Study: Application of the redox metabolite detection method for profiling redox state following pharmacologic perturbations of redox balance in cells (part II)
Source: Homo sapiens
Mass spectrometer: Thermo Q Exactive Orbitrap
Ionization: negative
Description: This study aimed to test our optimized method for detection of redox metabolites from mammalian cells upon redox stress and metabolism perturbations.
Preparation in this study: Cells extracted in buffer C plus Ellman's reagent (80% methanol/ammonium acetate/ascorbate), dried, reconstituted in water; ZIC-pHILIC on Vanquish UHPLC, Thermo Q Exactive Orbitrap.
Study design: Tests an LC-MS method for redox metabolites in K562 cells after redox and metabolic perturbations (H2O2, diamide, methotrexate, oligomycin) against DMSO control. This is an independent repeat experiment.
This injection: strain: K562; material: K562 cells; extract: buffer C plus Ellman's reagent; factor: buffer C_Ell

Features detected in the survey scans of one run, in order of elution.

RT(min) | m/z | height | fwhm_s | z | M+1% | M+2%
9.17 | 339.058 | 1.9e5 | 9 | - | - | -
9.18 | 341.052 | 6.2e5 | 9 | 1 | 20 | -
9.18 | 255.233 | 4.9e5 | 33 | - | - | -
9.18 | 378.073 | 3.8e5 | 10 | - | - | -
9.18 | 375.038 | 3.7e5 | 9 | 1 | 5 | -
9.18 | 343.077 | 3.2e5 | 10 | - | - | -
9.18 | 283.265 | 1.9e5 | 6 | - | - | -
9.18 | 235.171 | 1.6e5 | 6 | - | - | -
9.18 | 295.885 | 1.3e5 | 13 | - | - | -
9.18 | 250.145 | 1.1e5 | 6 | - | - | -
9.18 | 305.052 | 1.0e5 | 6 | - | - | -
9.18 | 321.131 | 8.6e4 | 4 | - | - | -
9.18 | 432.128 | 8.0e4 | 6 | - | - | -
9.22 | 395.029 | 3.7e5 | 6 | - | - | -
9.22 | 521.034 | 2.3e5 | 19 | - | - | -
9.22 | 320.066 | 1.8e5 | 6 | - | - | -
9.26 | 125.007 | 9.0e5 | 11 | - | - | -
9.26 | 102.020 | 3.4e5 | 34 | - | - | -
9.26 | 514.018 | 2.7e5 | 15 | - | - | -
9.29 | 114.020 | 7.3e5 | 9 | - | - | -
9.29 | 624.069 | 6.7e5 | 11 | 1 | 37 | 15
9.29 | 501.047 | 5.1e5 | 6 | 1 | 4 | -
9.29 | 281.249 | 3.6e5 | 6 | - | - | -
9.29 | 577.236 | 2.7e5 | 6 | - | - | -
9.31 | 500.054 | 1.3e5 | 17 | - | - | -
9.33 | 174.708 | 6.5e5 | 9 | - | - | -
9.33 | 350.050 | 5.0e5 | 10 | - | - | -
9.35 | 646.051 | 1.1e5 | 17 | - | - | -
9.35 | 300.054 | 6.6e4 | 13 | - | - | -
9.36 | 131.035 | 8.7e5 | 19 | - | - | -
9.36 | 86.001 | 7.4e5 | 19 | - | - | -
9.36 | 231.062 | 7.0e5 | 12 | - | - | -
9.36 | 157.014 | 6.6e5 | 21 | - | - | -
9.38 | 376.006 | 1.1e5 | 17 | - | - | -
9.40 | 175.341 | 1.1e6 | 17 | - | - | -
9.40 | 188.057 | 8.9e5 | 11 | - | - | -
9.40 | 161.046 | 6.4e5 | 11 | - | - | -
9.40 | 393.014 | 6.1e5 | 6 | - | - | -
9.40 | 550.066 | 3.1e5 | 6 | - | - | -
9.42 | 566.041 | 6.2e4 | 17 | - | - | -
9.43 | 375.003 | 1.1e6 | 16 | - | - | -
9.43 | 535.027 | 7.7e5 | 26 | - | - | -
9.43 | 389.015 | 4.3e5 | 11 | - | - | -
9.43 | 375.016 | 3.6e5 | 6 | - | - | -
9.45 | 487.201 | 8.4e4 | 19 | 1 | 26 | -
9.45 | 389.004 | 7.2e4 | 19 | - | - | -
9.47 | 315.013 | 8.4e5 | 7 | - | - | -
9.47 | 565.038 | 6.0e5 | 12 | - | - | -
9.47 | 253.003 | 5.8e5 | 6 | - | - | -
9.47 | 261.073 | 5.5e5 | 11 | - | - | -
9.47 | 549.059 | 5.4e5 | 9 | - | - | -
9.47 | 458.083 | 5.2e5 | 6 | - | - | -
9.47 | 407.013 | 5.0e5 | 11 | - | - | -
9.47 | 478.069 | 4.5e5 | 6 | 1 | 8 | -
9.47 | 603.085 | 4.3e5 | 13 | 1 | 9 | -
9.47 | 498.041 | 3.0e5 | 6 | - | - | -
9.49 | 520.036 | 6.5e4 | 11 | - | - | -
9.50 | 207.015 | 6.1e5 | 11 | - | - | -
9.50 | 333.077 | 5.5e5 | 12 | - | - | -
9.50 | 373.028 | 3.2e5 | 6 | - | - | -
9.50 | 80.965 | 2.9e5 | 17 | - | - | -
9.50 | 225.100 | 2.6e5 | 9 | - | - | -
9.50 | 323.025 | 2.4e5 | 6 | - | - | -
9.50 | 346.057 | 2.4e5 | 6 | - | - | -
9.50 | 396.999 | 2.1e5 | 13 | - | - | -
9.52 | 573.032 | 2.4e5 | 9 | 1 | 9 | -
9.52 | 571.056 | 1.3e5 | 11 | - | - | -
9.52 | 391.033 | 7.7e4 | 13 | - | - | -
9.52 | 685.138 | 7.7e4 | 11 | - | - | -
9.54 | 182.009 | 8.9e5 | 11 | - | - | -
9.54 | 197.007 | 7.3e5 | 13 | - | - | -
9.54 | 138.020 | 4.7e5 | 19 | - | - | -
9.54 | 113.036 | 3.9e5 | 9 | - | - | -
9.54 | 375.038 | 3.1e5 | 7 | 1 | 36 | -
9.54 | 393.049 | 2.9e5 | 6 | - | - | -
9.54 | 324.094 | 2.7e5 | 6 | - | - | -
9.54 | 313.062 | 2.4e5 | 6 | - | - | -
9.54 | 386.114 | 2.2e5 | 6 | - | - | -
9.54 | 255.995 | 2.2e5 | 4 | - | - | -
9.54 | 397.131 | 2.2e5 | 6 | - | - | -
9.54 | 639.155 | 2.1e5 | 4 | - | - | -
9.54 | 277.057 | 2.0e5 | 11 | - | - | -
9.54 | 501.217 | 1.9e5 | 15 | - | - | -
9.54 | 529.087 | 1.8e5 | 11 | 1 | 17 | -
9.54 | 234.992 | 1.7e5 | 6 | - | - | -
9.54 | 283.265 | 1.7e5 | 31 | - | - | -
9.54 | 663.154 | 1.5e5 | 11 | 1 | 20 | -
9.54 | 333.019 | 1.4e5 | 6 | - | - | -
9.56 | 389.050 | 1.8e5 | 9 | - | - | -
9.58 | 78.959 | 5.4e5 | 9 | - | - | -
9.58 | 483.106 | 4.0e5 | 7 | 1 | 9 | -
9.58 | 114.056 | 3.3e5 | 93 | - | - | -
9.58 | 690.174 | 3.2e5 | 11 | 1 | 23 | 9
9.58 | 412.063 | 1.3e5 | 6 | - | - | -
9.58 | 537.022 | 1.3e5 | 9 | - | - | -
9.58 | 515.232 | 1.0e5 | 13 | - | - | -
9.58 | 533.116 | 1.0e5 | 4 | - | - | -
9.58 | 546.127 | 9.5e4 | 6 | - | - | -
9.58 | 239.060 | 9.0e4 | 6 | - | - | -
9.60 | 251.052 | 1.2e5 | 11 | - | - | -
9.60 | 556.107 | 9.9e4 | 9 | - | - | -
9.61 | 341.052 | 1.0e6 | 14 | 1 | 18 | -
9.61 | 134.047 | 1.0e6 | 13 | - | - | -
9.61 | 173.009 | 6.2e5 | 39 | - | - | -
9.61 | 229.959 | 2.3e5 | 12 | - | - | -
9.61 | 309.019 | 1.8e5 | 9 | - | - | -
9.61 | 349.042 | 1.7e5 | 5 | - | - | -
9.61 | 305.052 | 1.4e5 | 9 | - | - | -
9.61 | 118.051 | 1.4e5 | 30 | - | - | -
9.61 | 314.113 | 1.3e5 | 13 | - | - | -
9.61 | 369.068 | 8.3e4 | 6 | - | - | -
9.61 | 401.016 | 7.6e4 | 6 | - | - | -
9.61 | 423.030 | 7.5e4 | 6 | - | - | -
9.61 | 372.087 | 7.5e4 | 9 | - | - | -
9.61 | 321.001 | 7.2e4 | 6 | - | - | -
9.61 | 388.093 | 6.8e4 | 6 | - | - | -
9.61 | 294.180 | 6.6e4 | 6 | - | - | -
9.63 | 573.149 | 2.2e5 | 9 | 1 | 7 | -
9.63 | 295.885 | 9.6e4 | 9 | - | - | -
9.65 | 717.193 | 8.2e5 | 11 | - | - | -
9.65 | 397.116 | 6.5e5 | 7 | 1 | 11 | -
9.65 | 287.102 | 3.9e5 | 7 | - | - | -
9.65 | 110.985 | 2.7e5 | 11 | - | - | -
9.65 | 294.052 | 1.8e5 | 9 | - | - | -
9.65 | 536.030 | 1.6e5 | 21 | - | - | -
9.65 | 339.058 | 1.5e5 | 9 | - | - | -
9.65 | 666.172 | 1.3e5 | 6 | 1 | 9 | -
9.65 | 380.074 | 1.1e5 | 6 | - | - | -
9.65 | 563.141 | 8.6e4 | 6 | - | - | -
9.65 | 250.093 | 8.5e4 | 6 | - | - | -
9.65 | 223.028 | 7.6e4 | 6 | - | - | -
9.65 | 520.160 | 6.9e4 | 4 | - | - | -
9.65 | 304.115 | 6.0e4 | 6 | - | - | -
9.67 | 514.138 | 3.3e5 | 13 | - | - | -
9.67 | 257.091 | 2.1e5 | 9 | - | - | -
9.67 | 445.092 | 1.3e5 | 13 | - | - | -
9.68 | 95.962 | 1.1e6 | 15 | - | - | -
9.68 | 365.126 | 7.7e5 | 10 | 1 | 18 | -
9.68 | 146.039 | 7.6e5 | 9 | - | - | -
9.68 | 174.032 | 6.7e5 | 11 | - | - | -
9.68 | 154.062 | 5.9e5 | 54 | - | - | -
9.68 | 167.035 | 5.3e5 | 13 | - | - | -
9.68 | 688.215 | 5.2e5 | 10 | 1 | 37 | 6
9.68 | 337.094 | 5.1e5 | 10 | 1 | 3 | -
9.68 | 226.049 | 4.8e5 | 13 | - | - | -
9.68 | 307.074 | 4.8e5 | 13 | - | - | -
9.68 | 724.227 | 3.8e5 | 9 | - | - | -
9.68 | 900.261 | 3.8e5 | 11 | - | - | -
9.68 | 123.993 | 3.7e5 | 13 | - | - | -
9.68 | 351.094 | 3.6e5 | 13 | 1 | 19 | -
9.68 | 98.974 | 3.1e5 | 13 | - | - | -
9.68 | 281.249 | 2.6e5 | 42 | - | - | -
9.68 | 185.969 | 2.4e5 | 17 | - | - | -
9.68 | 196.073 | 2.3e5 | 9 | - | - | -
9.68 | 534.160 | 1.8e5 | 6 | - | - | -
9.68 | 489.119 | 1.6e5 | 5 | - | - | -
9.68 | 228.064 | 1.5e5 | 14 | - | - | -
9.68 | 352.078 | 1.4e5 | 13 | - | - | -
9.68 | 264.161 | 1.4e5 | 17 | - | - | -
9.68 | 449.108 | 1.4e5 | 9 | - | - | -
9.68 | 245.056 | 1.1e5 | 9 | - | - | -
9.68 | 328.129 | 1.1e5 | 6 | - | - | -
9.68 | 364.992 | 9.9e4 | 6 | - | - | -
9.68 | 222.039 | 9.8e4 | 6 | - | - | -
9.68 | 243.075 | 9.4e4 | 6 | - | - | -
9.68 | 490.140 | 9.1e4 | 6 | - | - | -
9.68 | 527.127 | 8.7e4 | 9 | - | - | -
9.68 | 660.237 | 8.5e4 | 9 | - | - | -
9.68 | 492.873 | 7.7e4 | 9 | - | - | -
9.68 | 312.086 | 7.6e4 | 11 | - | - | -
9.68 | 513.127 | 7.5e4 | 6 | - | - | -
9.68 | 301.081 | 5.9e4 | 4 | - | - | -
9.70 | 695.249 | 8.4e5 | 8 | 1 | 36 | -
9.70 | 505.145 | 4.2e5 | 11 | 1 | 31 | 2
9.70 | 306.052 | 2.4e5 | 6 | - | - | -
9.72 | 156.030 | 8.6e5 | 9 | - | - | -
9.72 | 218.036 | 7.3e5 | 13 | - | - | -
9.72 | 147.043 | 5.4e5 | 11 | - | - | -
9.72 | 871.282 | 5.0e5 | 9 | - | - | -
9.72 | 152.060 | 4.3e5 | 11 | - | - | -
9.72 | 174.051 | 4.0e5 | 9 | - | - | -
9.72 | 87.045 | 3.0e5 | 19 | - | - | -
9.72 | 200.069 | 2.9e5 | 15 | - | - | -
9.72 | 130.087 | 2.8e5 | 62 | - | - | -
9.72 | 220.179 | 2.8e5 | 18 | - | - | -
9.72 | 220.033 | 2.8e5 | 12 | - | - | -
9.72 | 344.061 | 2.8e5 | 15 | 1 | 6 | -
9.72 | 357.108 | 2.6e5 | 6 | - | - | -
9.72 | 96.973 | 2.4e5 | 9 | - | - | -
9.72 | 244.046 | 1.9e5 | 11 | - | - | -
9.72 | 322.079 | 1.8e5 | 11 | - | - | -
9.72 | 202.004 | 1.8e5 | 9 | - | - | -
9.72 | 235.170 | 1.7e5 | 12 | - | - | -
9.72 | 275.013 | 1.2e5 | 9 | - | - | -
9.72 | 512.178 | 9.5e4 | 6 | - | - | -
9.72 | 382.044 | 9.4e4 | 4 | - | - | -
9.72 | 311.102 | 8.5e4 | 6 | - | - | -
9.72 | 282.075 | 6.6e4 | 6 | - | - | -
9.74 | 659.234 | 3.5e5 | 7 | - | - | -
9.76 | 91.022 | 9.9e5 | 36 | - | - | -
9.76 | 146.052 | 9.8e5 | 11 | - | - | -
9.76 | 131.083 | 9.4e5 | 11 | - | - | -
9.76 | 168.028 | 8.3e5 | 13 | - | - | -
9.76 | 315.081 | 5.5e5 | 9 | 1 | 17 | -
9.76 | 112.040 | 4.4e5 | 13 | - | - | -
9.76 | 122.033 | 3.1e5 | 30 | - | - | -
9.76 | 533.139 | 2.1e5 | 10 | - | - | -
9.76 | 84.009 | 1.9e5 | 60 | - | - | -
9.76 | 357.155 | 1.8e5 | 6 | - | - | -
9.76 | 297.047 | 1.8e5 | 18 | - | - | -
9.76 | 481.542 | 1.4e5 | 13 | - | - | -
9.76 | 81.046 | 1.4e5 | 158 | - | - | -
9.76 | 247.094 | 1.3e5 | 6 | - | - | -
9.76 | 242.080 | 1.2e5 | 6 | - | - | -
9.76 | 315.069 | 1.1e5 | 6 | - | - | -
9.76 | 484.148 | 9.8e4 | 6 | - | - | -
9.76 | 374.087 | 9.4e4 | 11 | - | - | -
9.76 | 550.197 | 9.1e4 | 9 | - | - | -
9.76 | 343.077 | 8.8e4 | 6 | - | - | -
9.76 | 338.074 | 8.3e4 | 9 | - | - | -
9.76 | 515.141 | 6.3e4 | 13 | - | - | -
9.76 | 321.047 | 6.1e4 | 6 | - | - | -
9.79 | 161.009 | 1.4e5 | 58 | - | - | -
9.79 | 261.150 | 8.1e4 | 6 | - | - | -
9.79 | 257.982 | 6.8e4 | 6 | - | - | -
9.83 | 869.194 | 3.6e5 | 13 | - | - | -
9.83 | 342.558 | 1.9e5 | 4 | 2 | 38 | -
9.83 | 168.082 | 1.5e5 | 173 | - | - | -
9.83 | 487.127 | 1.2e5 | 9 | - | - | -
9.83 | 343.092 | 1.0e5 | 10 | - | - | -
9.83 | 245.056 | 8.6e4 | 4 | - | - | -
9.83 | 301.066 | 7.3e4 | 11 | - | - | -
9.83 | 350.050 | 6.3e4 | 16 | - | - | -
9.85 | 481.041 | 3.6e5 | 10 | 1 | 16 | -
9.85 | 689.126 | 1.1e5 | 13 | - | - | -
9.85 | 491.128 | 1.0e5 | 11 | - | - | -
9.85 | 284.054 | 7.8e4 | 11 | - | - | -
9.86 | 267.072 | 6.7e5 | 13 | 1 | 9 | -
9.86 | 160.062 | 4.8e5 | 13 | - | - | -
9.86 | 381.543 | 3.3e5 | 4 | - | - | -
9.86 | 115.040 | 1.3e5 | 171 | - | - | -
9.86 | 304.084 | 1.1e5 | 14 | - | - | -
9.86 | 76.238 | 9.7e4 | 11 | - | - | -
9.86 | 76.237 | 9.2e4 | 11 | - | - | -
9.86 | 307.115 | 7.8e4 | 6 | - | - | -
9.86 | 241.218 | 7.7e4 | 6 | - | - | -
9.86 | 323.062 | 7.4e4 | 6 | - | - | -
9.86 | 489.076 | 7.3e4 | 21 | - | - | -
9.86 | 253.217 | 6.9e4 | 6 | - | - | -
9.86 | 282.252 | 6.2e4 | 15 | - | - | -
9.86 | 454.572 | 5.8e4 | 9 | - | - | -
9.88 | 308.063 | 1.9e5 | 11 | - | - | -
9.88 | 443.105 | 1.5e5 | 6 | - | - | -
9.88 | 393.049 | 1.3e5 | 18 | - | - | -
9.88 | 334.126 | 7.1e4 | 14 | - | - | -
9.90 | 197.057 | 6.8e5 | 13 | - | - | -
9.90 | 226.084 | 5.4e5 | 11 | - | - | -
9.90 | 137.041 | 4.3e5 | 11 | - | - | -
9.90 | 375.038 | 4.1e5 | 12 | 1 | 17 | -
9.90 | 315.097 | 3.0e5 | 10 | - | - | -
9.90 | 459.065 | 2.7e5 | 13 | - | - | -
9.90 | 101.061 | 2.2e5 | 186 | - | - | -
9.90 | 108.004 | 2.2e5 | 34 | - | - | -
9.90 | 300.049 | 2.2e5 | 12 | - | - | -
9.90 | 105.997 | 1.8e5 | 13 | - | - | -
9.90 | 835.138 | 1.7e5 | 15 | - | - | -
9.90 | 389.013 | 1.5e5 | 9 | - | - | -
9.90 | 628.073 | 1.2e5 | 13 | - | - | -
9.90 | 374.042 | 1.2e5 | 13 | - | - | -
9.90 | 189.004 | 1.1e5 | 9 | - | - | -
9.90 | 304.038 | 1.1e5 | 4 | - | - | -
9.90 | 342.056 | 9.4e4 | 15 | - | - | -
9.90 | 76.017 | 8.5e4 | 9 | - | - | -
9.90 | 320.063 | 7.9e4 | 9 | - | - | -
9.90 | 392.036 | 7.1e4 | 6 | - | - | -
9.92 | 272.054 | 1.1e6 | 11 | 1 | 11 | -
9.92 | 270.073 | 8.8e4 | 13 | - | - | -
9.93 | 75.009 | 6.8e5 | 15 | - | - | -
9.93 | 123.999 | 6.1e5 | 15 | - | - | -
9.93 | 260.071 | 5.4e5 | 10 | 1 | 8 | -
9.93 | 286.051 | 3.3e5 | 11 | - | - | -
9.93 | 237.125 | 2.7e5 | 72 | - | - | -
9.93 | 252.022 | 2.7e5 | 10 | - | - | -
9.93 | 214.084 | 2.7e5 | 13 | - | - | -
9.93 | 343.021 | 2.5e5 | 9 | - | - | -
9.93 | 203.050 | 2.1e5 | 13 | - | - | -
9.93 | 205.529 | 2.0e5 | 9 | - | - | -
9.93 | 354.074 | 2.0e5 | 10 | - | - | -
9.93 | 125.766 | 1.9e5 | 13 | - | - | -
9.93 | 160.008 | 1.8e5 | 13 | - | - | -
9.93 | 169.062 | 1.7e5 | 11 | - | - | -
9.93 | 179.046 | 1.7e5 | 11 | - | - | -
9.93 | 185.112 | 1.4e5 | 54 | - | - | -
9.93 | 708.107 | 1.3e5 | 15 | - | - | -
9.93 | 193.024 | 1.3e5 | 17 | - | - | -
9.93 | 508.054 | 1.3e5 | 6 | - | - | -
9.93 | 254.078 | 1.1e5 | 6 | - | - | -
9.93 | 223.029 | 9.7e4 | 27 | - | - | -
9.93 | 95.980 | 9.6e4 | 54 | - | - | -
9.93 | 97.041 | 9.1e4 | 9 | - | - | -
9.93 | 303.012 | 8.8e4 | 13 | - | - | -
9.93 | 175.087 | 8.6e4 | 11 | - | - | -
9.93 | 257.981 | 7.6e4 | 6 | - | - | -
9.93 | 406.010 | 7.4e4 | 15 | - | - | -
9.93 | 337.079 | 7.1e4 | 13 | - | - | -
9.93 | 92.022 | 6.6e4 | 15 | - | - | -
9.93 | 697.055 | 6.0e4 | 9 | - | - | -
9.95 | 503.085 | 7.7e5 | 10 | - | - | -
9.95 | 287.050 | 1.1e5 | 6 | - | - | -
9.95 | 396.962 | 8.8e4 | 17 | - | - | -
9.95 | 390.037 | 7.6e4 | 19 | - | - | -
9.97 | 525.037 | 9.6e5 | 13 | 1 | 18 | 9
9.97 | 675.073 | 9.4e5 | 7 | 1 | 21 | 8
9.97 | 368.056 | 8.0e5 | 22 | - | - | -
9.97 | 412.065 | 5.1e5 | 12 | 1 | 17 | -
9.97 | 251.526 | 4.5e5 | 11 | - | - | -
9.97 | 363.034 | 3.6e5 | 14 | 1 | 13 | 20
9.97 | 503.105 | 2.1e5 | 11 | - | - | -
9.97 | 930.090 | 1.9e5 | 11 | - | - | -
9.97 | 198.986 | 1.7e5 | 21 | - | - | -
9.97 | 502.024 | 1.3e5 | 16 | - | - | -
9.97 | 151.994 | 1.3e5 | 17 | - | - | -
9.97 | 503.116 | 1.3e5 | 9 | - | - | -
9.97 | 177.092 | 1.3e5 | 45 | - | - | -
9.97 | 93.035 | 1.2e5 | 52 | - | - | -
9.97 | 473.081 | 1.1e5 | 17 | - | - | -
9.97 | 678.083 | 1.1e5 | 4 | - | - | -
9.97 | 330.045 | 8.9e4 | 12 | - | - | -
9.97 | 251.052 | 8.9e4 | 13 | - | - | -
9.97 | 597.262 | 6.8e4 | 4 | - | - | -
9.97 | 326.044 | 6.3e4 | 11 | - | - | -
9.99 | 541.002 | 7.3e4 | 13 | - | - | -
10.00 | 435.079 | 6.3e5 | 13 | 1 | 23 | -
10.00 | 346.056 | 4.2e5 | 18 | 1 | 12 | -
10.00 | 119.035 | 2.8e5 | 58 | - | - | -
10.00 | 229.012 | 2.5e5 | 13 | - | - | -
10.00 | 175.036 | 1.6e5 | 11 | - | - | -
10.00 | 98.967 | 1.3e5 | 52 | - | - | -
10.00 | 447.992 | 1.2e5 | 15 | - | - | -
10.00 | 157.087 | 8.0e4 | 56 | - | - | -
10.00 | 381.045 | 7.3e4 | 11 | - | - | -
10.04 | 446.034 | 7.4e5 | 11 | 1 | 21 | 7
10.04 | 382.043 | 2.1e5 | 13 | - | - | -
10.04 | 235.122 | 1.4e5 | 58 | - | - | -
10.04 | 569.128 | 1.3e5 | 5 | - | - | -
10.04 | 542.108 | 1.1e5 | 6 | - | - | -
10.04 | 275.041 | 1.1e5 | 12 | - | - | -
10.04 | 341.109 | 9.4e4 | 27 | - | - | -
10.04 | 290.968 | 8.9e4 | 11 | - | - | -
10.04 | 319.031 | 8.7e4 | 10 | - | - | -
10.04 | 110.991 | 8.6e4 | 13 | - | - | -
10.04 | 415.077 | 8.5e4 | 16 | - | - | -
10.04 | 200.986 | 8.2e4 | 19 | - | - | -
10.04 | 274.057 | 7.4e4 | 12 | - | - | -
10.04 | 110.025 | 7.4e4 | 43 | - | - | -
10.04 | 121.041 | 7.4e4 | 39 | - | - | -
10.04 | 308.099 | 6.4e4 | 9 | - | - | -
10.04 | 303.045 | 6.3e4 | 9 | - | - | -
10.06 | 487.101 | 1.8e5 | 11 | 1 | 32 | -
10.08 | 112.052 | 9.7e5 | 9 | - | - | -
10.08 | 386.062 | 4.7e5 | 9 | 1 | 19 | -
10.08 | 449.071 | 2.6e5 | 9 | 1 | 7 | -
10.08 | 166.015 | 2.0e5 | 13 | - | - | -
10.08 | 429.059 | 1.9e5 | 11 | 1 | 7 | -
10.08 | 637.061 | 1.8e5 | 12 | 1 | 16 | -
10.08 | 925.131 | 1.6e5 | 6 | - | - | -
10.08 | 247.976 | 1.4e5 | 12 | - | - | -
10.08 | 116.983 | 7.3e4 | 9 | - | - | -
10.08 | 143.035 | 7.1e4 | 32 | - | - | -
10.10 | 393.096 | 6.6e5 | 11 | 1 | 12 | -
10.10 | 443.048 | 2.4e5 | 11 | - | - | -
10.11 | 232.011 | 9.1e5 | 12 | 1 | 6 | -
10.11 | 120.981 | 8.6e5 | 11 | - | - | -
10.11 | 313.045 | 6.8e5 | 11 | 1 | 9 | -
10.11 | 298.070 | 6.5e5 | 11 | 1 | 12 | -
10.11 | 130.062 | 5.6e5 | 11 | - | - | -
10.11 | 259.023 | 4.9e5 | 11 | - | - | -
10.11 | 604.132 | 4.8e5 | 10 | 1 | 10 | -
10.11 | 843.144 | 4.0e5 | 11 | - | - | -
10.11 | 274.105 | 3.8e5 | 9 | 1 | 10 | -
10.11 | 211.026 | 2.8e5 | 11 | - | - | -
10.11 | 501.032 | 1.9e5 | 8 | - | - | -
10.11 | 815.171 | 1.8e5 | 9 | - | - | -
10.11 | 313.129 | 1.6e5 | 11 | - | - | -
10.11 | 865.124 | 1.4e5 | 9 | - | - | -
10.11 | 122.025 | 1.2e5 | 19 | - | - | -
10.11 | 102.970 | 1.2e5 | 11 | - | - | -
10.11 | 265.986 | 9.8e4 | 9 | - | - | -
10.11 | 250.145 | 9.4e4 | 6 | - | - | -
10.11 | 548.092 | 9.0e4 | 7 | - | - | -
10.11 | 251.526 | 8.9e4 | 4 | - | - | -
10.11 | 524.165 | 6.6e4 | 10 | - | - | -
10.11 | 371.067 | 6.6e4 | 23 | - | - | -
10.11 | 144.111 | 5.9e4 | 30 | - | - | -
10.13 | 289.995 | 6.5e5 | 10 | - | - | -
10.13 | 654.085 | 1.8e5 | 10 | 1 | 15 | -
10.13 | 403.054 | 1.2e5 | 8 | - | - | -
10.13 | 333.019 | 6.0e4 | 12 | - | - | -
10.15 | 303.036 | 7.2e5 | 13 | 2 | 33 | -
10.15 | 323.029 | 5.8e5 | 12 | 1 | 11 | -
